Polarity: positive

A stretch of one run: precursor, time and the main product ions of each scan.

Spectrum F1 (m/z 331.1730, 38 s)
70.070:48 84.085:58 91.060:37 105.066:28 114.097:100 121.091:32 137.113:73 156.145:43 174.059:82 175.069:32

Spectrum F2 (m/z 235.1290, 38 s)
70.070:8 81.049:10 82.057:14 83.066:23 93.051:28 110.077:100 118.068:8 121.094:11 123.097:9 137.115:8

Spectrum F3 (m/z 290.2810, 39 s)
88.080:100 95.066:5 109.084:7 118.090:17 130.071:6 149.116:7 150.122:7 170.105:5 242.256:71 243.260:8

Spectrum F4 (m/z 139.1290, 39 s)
66.036:5 80.058:9 93.049:26 94.069:15 95.076:6 96.083:6 109.080:8 115.059:7 123.097:100 124.104:21

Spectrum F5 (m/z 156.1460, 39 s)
70.068:10 77.042:13 83.067:14 103.056:12 108.089:9 115.060:45 117.061:12 130.071:100 142.071:9 143.079:17

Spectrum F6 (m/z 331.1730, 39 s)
70.069:35 84.085:82 96.085:38 114.094:100 116.999:38 124.106:32 154.129:32 156.145:40 174.053:28 243.122:32

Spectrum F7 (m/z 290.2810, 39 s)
74.065:5 88.080:100 89.082:6 115.061:5 118.093:17 124.103:4 149.116:8 151.124:5 242.256:71 243.262:16

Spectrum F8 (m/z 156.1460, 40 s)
77.045:3 89.044:3 103.058:6 115.058:34 117.063:20 128.055:5 130.070:100 132.084:9 142.072:7 143.080:15

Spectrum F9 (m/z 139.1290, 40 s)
66.038:5 93.050:24 94.069:14 95.064:8 108.085:8 109.081:8 113.042:7 115.060:18 123.097:100 124.104:41

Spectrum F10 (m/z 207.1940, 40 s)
120.086:13 121.086:12 123.096:8 135.098:11 136.104:24 137.113:100 138.119:9 149.114:11 173.115:9 174.122:15

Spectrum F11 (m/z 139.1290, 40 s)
82.070:14 84.084:6 93.050:31 94.072:9 95.075:10 108.083:9 109.081:12 115.059:23 123.097:100 124.100:24

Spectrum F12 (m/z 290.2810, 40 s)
74.065:5 88.080:100 89.085:4 115.059:5 118.093:16 122.100:4 130.072:7 150.125:6 242.257:83 243.260:13

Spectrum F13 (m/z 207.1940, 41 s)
94.069:7 108.087:6 120.087:6 121.085:9 135.098:12 136.105:16 137.113:100 138.116:11 149.112:6 174.121:10

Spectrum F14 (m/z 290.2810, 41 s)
74.064:4 88.080:100 118.092:12 130.074:4 142.070:3 149.115:4 150.119:3 170.108:4 242.256:71 243.260:10

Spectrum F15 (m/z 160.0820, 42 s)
89.043:5 103.058:7 115.059:31 117.063:18 130.071:100 131.075:10 132.086:8 142.071:5 143.079:16 160.081:4

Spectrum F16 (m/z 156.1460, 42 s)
77.042:3 89.043:5 103.059:6 115.059:26 117.062:14 128.055:3 130.070:100 132.087:8 142.070:6 143.079:15

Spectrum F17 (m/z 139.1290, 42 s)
80.051:15 82.068:10 84.083:15 93.050:22 94.071:16 108.086:12 109.082:7 115.061:25 123.098:100 124.102:19

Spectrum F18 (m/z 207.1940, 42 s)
94.070:6 96.085:6 135.096:10 136.105:13 137.113:100 138.118:11 149.114:8 163.126:7 173.115:7 174.121:5

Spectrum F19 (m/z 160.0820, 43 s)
89.044:5 103.059:7 115.059:35 116.063:5 117.063:18 130.071:100 131.074:10 132.086:7 142.070:5 143.079:18

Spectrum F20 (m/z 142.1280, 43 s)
77.043:31 82.070:10 84.087:17 89.043:22 91.058:28 103.059:16 108.084:12 115.059:100 117.065:19 140.053:9

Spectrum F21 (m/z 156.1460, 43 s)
77.043:3 89.042:4 103.059:6 115.059:26 117.062:13 128.057:3 130.071:100 132.087:7 142.071:4 143.079:13

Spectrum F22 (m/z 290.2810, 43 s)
88.080:100 89.083:6 109.078:3 118.070:3 118.093:16 130.071:6 136.069:4 242.257:85 243.259:9 272.269:3

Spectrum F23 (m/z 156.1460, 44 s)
89.042:4 102.050:3 103.059:6 115.059:29 117.063:14 128.055:3 130.071:100 132.086:8 142.070:5 143.078:14

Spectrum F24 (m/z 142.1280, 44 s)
77.042:59 84.085:30 89.045:24 91.059:24 102.053:12 103.059:23 115.059:100 116.058:16 117.063:23 128.056:25

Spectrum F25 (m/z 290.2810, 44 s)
74.065:4 88.080:100 89.083:3 118.093:13 122.089:3 130.071:10 135.098:4 170.103:4 242.257:63 243.261:12

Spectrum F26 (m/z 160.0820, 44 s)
103.059:6 115.059:33 116.064:6 117.062:17 130.071:100 131.074:10 132.086:8 142.072:6 143.079:19 160.083:4

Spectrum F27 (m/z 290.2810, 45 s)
88.080:100 98.067:3 107.054:5 118.090:15 130.071:7 132.051:6 136.086:3 242.257:82 243.261:9 272.264:4

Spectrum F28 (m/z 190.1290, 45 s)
77.044:10 91.058:44 103.060:11 104.053:10 105.073:8 117.061:10 118.070:100 119.077:50 120.083:10 137.114:14

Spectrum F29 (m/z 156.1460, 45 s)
89.043:3 102.052:3 103.058:6 115.059:26 117.062:17 128.058:4 130.071:100 132.085:10 142.071:4 143.078:15

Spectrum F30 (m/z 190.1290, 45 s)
91.059:30 92.064:6 103.059:13 104.059:13 105.074:8 117.060:7 118.070:100 119.078:53 120.087:9 137.116:8

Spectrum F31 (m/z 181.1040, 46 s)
70.069:51 84.049:10 91.060:7 98.065:8 115.059:43 125.077:100 126.078:9 140.056:6 168.077:8 181.104:26

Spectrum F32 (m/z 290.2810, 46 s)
88.080:100 91.060:5 118.091:12 119.089:4 122.096:4 130.072:11 136.082:4 147.078:4 242.255:68 243.259:14

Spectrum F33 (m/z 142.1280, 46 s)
77.043:92 84.085:45 89.043:30 91.058:71 94.069:29 103.058:43 115.060:100 116.059:32 117.063:35 128.055:31

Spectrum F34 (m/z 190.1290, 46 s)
91.059:33 103.059:12 104.055:15 105.074:8 115.059:6 117.063:8 118.070:100 119.078:51 120.080:12 130.070:8

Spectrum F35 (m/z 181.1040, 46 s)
70.069:50 84.050:10 91.058:8 97.079:6 98.063:8 115.060:34 125.076:100 126.079:7 153.108:5 181.104:23

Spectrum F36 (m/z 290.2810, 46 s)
74.064:5 88.080:100 93.071:6 115.061:4 118.091:11 120.085:5 130.074:11 242.257:91 243.259:9 290.279:5

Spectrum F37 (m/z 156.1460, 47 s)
89.045:5 103.060:6 115.059:27 117.060:11 128.056:7 129.065:2 130.071:100 132.085:11 142.071:7 143.079:18

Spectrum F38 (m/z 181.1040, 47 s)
70.069:49 80.054:4 84.048:15 98.064:11 115.059:21 125.076:100 140.055:5 153.109:7 168.073:5 181.105:19

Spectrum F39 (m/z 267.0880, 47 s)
84.086:12 97.079:31 109.082:11 119.039:19 123.098:25 135.100:14 136.067:100 158.194:18 167.124:29 176.064:23

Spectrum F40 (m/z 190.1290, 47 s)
91.059:26 92.061:6 103.060:12 104.056:11 105.073:9 117.062:6 118.070:100 119.077:71 120.089:7 137.113:9

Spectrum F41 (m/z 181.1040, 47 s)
70.069:50 80.053:5 84.049:11 97.081:4 98.065:9 115.059:13 125.076:100 126.079:5 153.108:5 181.105:21

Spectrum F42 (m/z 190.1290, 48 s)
77.041:13 91.059:32 92.060:11 103.060:11 104.055:9 115.060:9 117.065:7 118.069:100 119.077:53 120.085:13

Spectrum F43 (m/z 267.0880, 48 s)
94.070:16 97.080:48 109.081:13 123.100:27 136.067:100 167.125:26 169.085:15 176.063:23 207.090:32 208.106:12

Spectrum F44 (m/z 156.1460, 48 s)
70.070:23 77.043:10 103.058:11 115.060:32 117.062:16 129.060:6 130.070:100 132.081:14 142.072:9 143.079:15

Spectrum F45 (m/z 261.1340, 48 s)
70.069:15 77.043:8 91.059:37 98.065:16 107.054:100 108.057:6 113.076:8 119.054:13 136.081:32 154.079:13

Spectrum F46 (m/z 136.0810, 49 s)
65.044:13 77.043:26 91.061:35 92.030:52 92.064:11 94.042:12 101.037:12 107.053:13 119.039:100 123.098:19

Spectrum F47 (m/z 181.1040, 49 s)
70.069:60 84.046:13 91.059:7 97.081:10 98.068:8 114.049:6 115.060:33 125.077:100 140.050:8 181.105:21

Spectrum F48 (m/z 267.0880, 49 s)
96.087:22 97.080:48 119.041:30 123.098:29 124.104:31 136.069:100 137.070:24 153.107:22 167.124:38 176.058:29

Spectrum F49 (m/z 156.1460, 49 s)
70.070:30 77.042:18 93.049:11 103.057:22 115.059:39 117.063:14 129.064:17 130.071:100 132.086:10 143.077:15

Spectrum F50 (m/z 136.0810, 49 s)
65.044:14 77.043:18 79.059:13 91.057:82 92.029:57 93.026:14 94.044:22 119.026:15 119.041:100 123.099:37

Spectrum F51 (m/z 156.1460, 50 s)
70.071:30 77.046:7 96.087:10 98.102:8 103.059:7 115.059:35 117.063:13 130.070:100 132.087:14 143.078:13

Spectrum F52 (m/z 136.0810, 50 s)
65.015:16 77.041:20 80.054:17 91.059:100 92.029:69 94.070:26 109.082:15 119.041:97 123.097:33 124.102:13

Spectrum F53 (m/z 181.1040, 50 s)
70.069:48 85.081:8 91.060:17 98.065:9 115.058:55 125.076:100 126.078:7 140.056:8 153.145:8 181.105:14

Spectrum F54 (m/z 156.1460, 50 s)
70.068:42 77.043:13 80.056:8 82.068:10 94.071:11 98.099:10 115.060:22 117.064:9 130.070:100 143.078:9

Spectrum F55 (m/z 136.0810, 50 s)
77.016:14 77.041:11 91.058:57 92.029:73 93.055:12 94.045:18 94.068:15 107.054:49 119.040:100 123.098:18

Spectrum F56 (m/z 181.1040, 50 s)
70.069:51 84.049:12 85.080:11 91.058:16 115.059:44 125.075:100 126.078:10 140.054:11 153.107:11 181.105:29

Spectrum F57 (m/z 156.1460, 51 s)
89.044:8 93.048:7 94.069:12 103.061:11 115.059:49 117.061:15 129.068:12 130.070:100 132.089:14 143.080:17

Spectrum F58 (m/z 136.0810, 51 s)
82.070:20 91.059:75 92.028:49 93.048:23 94.047:29 109.057:20 117.061:39 119.040:100 120.040:26 123.095:62

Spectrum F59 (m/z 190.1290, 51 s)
77.042:8 91.059:33 103.059:16 104.055:8 115.058:6 117.063:11 118.070:100 119.077:62 130.071:68 131.075:8

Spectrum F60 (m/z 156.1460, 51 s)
70.069:65 77.044:13 80.051:11 91.058:14 103.057:23 115.062:14 117.064:19 128.056:13 130.070:100 143.080:26

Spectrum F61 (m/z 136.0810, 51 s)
80.052:13 91.058:36 92.030:50 94.066:13 106.070:12 107.053:17 119.041:100 120.045:14 123.099:25 124.105:10

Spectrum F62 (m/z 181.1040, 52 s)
70.069:46 84.050:10 85.081:8 91.060:7 98.065:10 115.058:12 125.076:100 126.079:4 153.109:9 181.106:20

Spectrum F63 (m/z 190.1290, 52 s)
77.042:8 91.058:35 103.058:23 104.056:14 117.063:6 118.070:100 119.078:45 120.084:7 130.070:68 131.075:6

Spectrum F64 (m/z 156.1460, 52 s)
93.051:6 103.059:18 115.060:34 117.053:10 117.067:10 128.065:10 130.072:100 142.074:6 143.077:5 154.071:17

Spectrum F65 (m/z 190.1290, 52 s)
77.043:7 91.059:26 103.060:14 104.056:10 105.073:5 117.062:5 118.070:100 119.077:48 120.082:6 130.071:58

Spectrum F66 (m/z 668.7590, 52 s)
97.080:28 112.092:31 120.087:34 140.124:69 146.102:46 268.074:48 438.047:100 455.074:83 456.064:77 523.137:41

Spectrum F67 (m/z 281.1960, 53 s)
95.064:17 96.073:26 97.080:52 109.081:19 110.088:23 123.097:73 124.104:37 154.080:28 167.125:100 281.195:53

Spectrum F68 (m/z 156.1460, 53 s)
70.069:94 77.041:28 82.069:23 86.063:26 87.071:19 94.069:19 98.100:33 103.061:23 115.058:20 130.070:100

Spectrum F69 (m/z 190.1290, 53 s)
77.043:11 91.059:36 92.064:7 103.059:20 104.058:11 117.063:9 118.070:100 119.077:58 130.071:92 131.074:11

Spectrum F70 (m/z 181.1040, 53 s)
70.069:83 80.054:7 84.050:21 98.064:11 108.087:8 115.059:11 125.076:100 126.078:16 153.107:16 181.102:24

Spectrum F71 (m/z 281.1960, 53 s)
95.065:19 96.073:16 97.081:65 109.081:28 110.088:26 123.097:77 124.105:51 154.079:30 167.126:100 281.195:69

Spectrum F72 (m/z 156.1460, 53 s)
82.071:18 86.063:18 94.068:13 98.100:39 102.054:14 103.061:15 115.061:20 128.063:47 130.071:100 154.071:15

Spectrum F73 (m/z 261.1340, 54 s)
70.069:14 77.042:9 91.059:37 98.064:16 107.054:100 108.058:6 113.076:7 119.055:15 136.081:30 154.080:13

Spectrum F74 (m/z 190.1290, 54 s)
77.044:8 91.058:29 92.062:7 102.049:8 103.059:24 104.054:9 118.071:100 119.077:62 130.071:96 131.075:11

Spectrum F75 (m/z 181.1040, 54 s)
70.069:54 80.053:4 84.050:15 86.101:4 98.065:6 115.059:10 125.076:100 126.081:7 153.107:6 181.104:22

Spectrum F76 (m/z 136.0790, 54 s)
67.046:20 77.044:47 82.070:34 91.059:53 92.028:52 106.071:26 107.056:20 108.083:49 119.040:100 123.097:46

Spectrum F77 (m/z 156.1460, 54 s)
70.069:100 77.042:19 80.054:29 81.062:19 82.069:88 86.065:77 87.073:95 98.101:59 129.069:22 130.071:76

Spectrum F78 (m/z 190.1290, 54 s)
77.041:16 91.059:34 103.058:19 104.058:11 105.076:7 117.062:12 118.070:88 119.077:56 120.081:11 130.070:100

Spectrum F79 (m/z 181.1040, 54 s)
70.069:51 80.051:7 84.048:14 98.062:14 109.077:8 115.060:10 125.076:100 153.107:10 154.075:6 181.106:24

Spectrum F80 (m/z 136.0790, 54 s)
77.043:44 80.052:22 82.069:58 91.058:100 92.029:63 92.056:22 94.069:21 104.048:16 107.053:17 119.040:96

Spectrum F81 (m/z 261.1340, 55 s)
70.069:16 77.043:8 91.059:35 98.065:17 107.054:100 108.057:6 113.076:8 119.054:13 136.081:30 154.080:14

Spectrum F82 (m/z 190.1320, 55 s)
77.043:8 91.059:40 92.067:8 103.060:16 117.063:19 118.070:100 119.077:42 120.086:10 128.056:10 130.071:73

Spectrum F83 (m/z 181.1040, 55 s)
70.069:51 84.049:14 91.057:5 97.081:7 98.066:9 115.060:6 125.076:100 126.078:6 153.108:5 181.102:29

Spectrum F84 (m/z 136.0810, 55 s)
55.063:31 65.042:33 69.035:22 77.041:45 80.055:38 82.069:53 91.059:64 92.058:40 107.050:44 119.041:100

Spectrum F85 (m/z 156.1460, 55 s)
70.070:57 72.048:16 79.059:14 81.073:22 82.069:86 86.064:79 87.072:100 96.086:16 98.100:50 130.069:23

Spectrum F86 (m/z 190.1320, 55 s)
89.044:8 91.059:38 103.058:25 105.075:10 116.055:15 117.064:11 118.071:100 119.078:49 130.071:76 158.070:8

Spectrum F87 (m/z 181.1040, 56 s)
70.070:42 84.047:11 98.065:5 115.059:13 116.063:5 125.076:100 126.076:7 136.083:4 140.052:3 181.106:27

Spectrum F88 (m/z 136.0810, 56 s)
77.040:20 80.050:13 82.069:82 91.060:100 92.030:46 93.062:22 107.055:51 107.070:18 119.040:41 124.088:17

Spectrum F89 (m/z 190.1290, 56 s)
91.058:40 103.060:25 104.058:12 115.059:10 116.053:15 117.064:14 118.070:100 119.078:68 130.071:83 158.063:11

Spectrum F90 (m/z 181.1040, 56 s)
68.055:3 70.069:65 84.050:11 97.974:4 98.064:5 115.061:6 125.077:100 126.077:3 153.108:8 181.103:11

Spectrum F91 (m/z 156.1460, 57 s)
70.068:54 72.049:15 79.058:14 80.055:14 82.069:71 86.065:70 87.072:100 96.086:19 98.103:40 130.071:22

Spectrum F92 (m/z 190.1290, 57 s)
89.044:10 91.058:43 103.059:14 104.055:13 116.057:12 117.061:12 118.070:100 119.077:45 120.082:11 130.072:45

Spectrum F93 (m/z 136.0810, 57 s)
65.042:30 67.046:23 80.054:35 82.069:87 91.058:100 92.025:29 94.068:22 107.055:43 119.041:68 123.097:30

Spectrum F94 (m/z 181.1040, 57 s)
70.069:48 77.040:4 82.069:4 84.048:12 91.060:4 98.064:8 115.061:6 125.076:100 126.080:6 181.106:16

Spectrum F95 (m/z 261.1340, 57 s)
91.058:4 107.054:100 108.057:7 113.076:7 119.054:18 136.081:45 137.081:6 153.071:7 154.079:25 155.085:6

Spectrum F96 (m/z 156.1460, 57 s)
70.069:48 72.049:14 79.058:17 80.053:16 82.069:65 86.063:62 87.072:100 96.087:21 98.101:54 130.070:16

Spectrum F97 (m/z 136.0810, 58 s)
77.046:18 82.071:100 91.059:66 96.084:34 106.070:16 107.054:16 107.075:24 119.039:71 120.047:25 123.095:31

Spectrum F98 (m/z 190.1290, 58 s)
77.042:8 89.042:8 91.058:23 103.059:15 104.055:8 105.075:7 116.054:15 118.070:100 119.078:38 130.071:27

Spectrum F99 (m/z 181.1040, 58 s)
70.069:51 80.053:4 82.068:5 84.049:16 98.065:7 115.056:8 125.076:100 126.079:7 153.108:7 181.105:20

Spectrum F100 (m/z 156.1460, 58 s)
70.069:47 72.050:22 79.059:18 80.053:15 82.070:82 86.064:89 87.071:100 98.100:67 115.060:14 130.071:16

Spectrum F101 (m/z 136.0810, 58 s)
65.042:20 77.045:25 80.052:48 82.069:100 91.058:64 92.059:38 96.085:47 106.068:25 107.056:49 119.039:38

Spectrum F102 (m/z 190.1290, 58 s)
89.042:10 91.059:34 103.060:18 104.053:10 116.055:15 117.062:8 118.070:100 119.077:48 120.083:10 130.071:22

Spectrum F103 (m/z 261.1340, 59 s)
91.058:3 107.054:100 108.057:7 113.076:8 119.054:17 136.081:41 137.081:6 153.071:8 154.080:21 155.086:6

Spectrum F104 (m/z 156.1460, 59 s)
70.068:64 72.049:12 80.056:17 81.074:11 82.070:91 86.065:65 87.072:100 96.085:19 98.101:42 130.070:13

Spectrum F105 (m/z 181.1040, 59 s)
70.069:65 80.056:3 84.049:11 97.081:4 98.064:7 115.060:5 125.077:100 126.080:4 153.109:6 181.105:17

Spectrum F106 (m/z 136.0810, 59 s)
77.044:27 80.054:46 82.070:61 91.060:100 92.030:27 96.087:20 107.054:62 107.068:23 119.040:62 121.080:33

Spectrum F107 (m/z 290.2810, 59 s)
74.065:5 88.080:100 118.092:13 130.071:10 131.074:3 132.048:3 206.981:3 242.257:85 243.262:13 272.267:3

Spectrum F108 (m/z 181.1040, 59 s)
70.069:53 80.055:4 84.049:15 94.072:3 98.065:8 108.087:3 125.076:100 126.079:5 153.110:5 181.103:26

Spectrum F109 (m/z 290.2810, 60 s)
74.064:3 88.080:100 89.083:4 118.092:13 130.070:2 242.257:68 243.259:11 272.267:2 290.277:3

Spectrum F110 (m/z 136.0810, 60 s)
77.042:71 80.052:100 81.061:45 82.068:62 91.060:82 96.085:44 107.053:39 119.041:70 121.080:69 123.095:34

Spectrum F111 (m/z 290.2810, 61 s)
74.064:3 88.080:100 89.082:4 118.091:12 242.256:67 243.261:11 272.268:2

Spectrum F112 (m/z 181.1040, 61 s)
70.069:52 80.052:5 84.048:13 97.080:4 98.064:9 125.076:100 126.076:5 153.106:8 165.076:3 181.104:32

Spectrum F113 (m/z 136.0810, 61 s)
80.054:100 81.062:54 82.071:56 91.060:54 92.029:54 94.067:47 96.084:46 119.038:77 121.082:47 122.089:65

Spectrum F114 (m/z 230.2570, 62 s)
70.070:34 84.048:21 85.105:24 91.058:24 98.065:20 125.075:100 126.080:58 130.069:30 181.104:44 212.247:24

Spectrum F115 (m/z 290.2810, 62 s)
74.065:4 88.080:100 89.084:4 118.091:14 242.257:66 243.259:12

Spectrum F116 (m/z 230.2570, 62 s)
70.069:50 71.070:29 71.089:29 91.060:39 121.068:34 125.076:100 181.107:67 182.107:32 212.249:35 230.255:61

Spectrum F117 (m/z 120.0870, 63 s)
65.042:11 77.043:100 78.048:11 91.059:62 92.061:18 103.059:45 106.071:26 107.074:19 118.069:18 120.088:17

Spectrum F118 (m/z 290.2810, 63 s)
74.064:3 88.080:100 89.083:4 118.091:14 242.257:69 243.259:12 272.267:2
